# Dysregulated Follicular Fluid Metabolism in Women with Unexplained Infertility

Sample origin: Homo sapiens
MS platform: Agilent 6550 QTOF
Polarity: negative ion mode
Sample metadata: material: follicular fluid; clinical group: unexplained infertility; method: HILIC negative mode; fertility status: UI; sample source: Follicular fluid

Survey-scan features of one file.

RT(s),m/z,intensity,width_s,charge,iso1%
982,272.937,1.1e3,55,-,-
982,293.891,1.1e3,49,-,-
985,314.903,2.2e3,82,-,-
985,204.989,1.3e3,41,-,-
985,236.995,1.2e3,37,-,-
985,265.147,1.2e3,31,-,-
986,134.892,9.5e3,77,-,-
986,124.991,4.3e3,17,1,12
986,270.897,1.7e3,55,-,-
987,312.906,3.9e3,105,-,-
987,136.891,3.0e3,90,-,-
987,216.991,1.3e3,33,-,-
987,116.995,1.2e3,36,-,-
988,172.991,1.3e3,34,-,-
988,192.989,1.2e3,36,-,-
989,228.991,1.8e3,18,-,-
989,242.987,1.6e3,54,-,-
989,182.933,1.4e3,6,-,-
991,128.891,5.3e4,25,1,12
991,132.885,2.3e4,25,1,9
991,158.978,2.2e3,18,1,19
991,209.934,1.5e3,53,-,-
991,268.967,1.3e3,36,-,-
995,230.903,1.5e3,22,-,-
995,179.923,1.3e3,23,-,-
997,157.908,4.1e3,23,1,14
997,256.767,1.2e3,21,-,-
999,198.953,6.1e3,45,1,15
999,155.911,4.4e3,27,-,-
999,153.867,2.0e3,21,-,-
999,197.957,1.6e3,29,-,-
1002,174.955,2.4e4,29,1,5
1002,164.927,6.6e3,35,-,-
1002,130.966,3.2e3,18,-,-
1002,155.865,1.4e3,24,-,-
1002,134.975,1.1e3,23,-,-
1005,161.842,1.0e4,25,-,-
1005,159.844,8.8e3,21,-,-
1005,166.923,2.3e3,41,-,-
1007,297.821,2.5e3,21,1,17
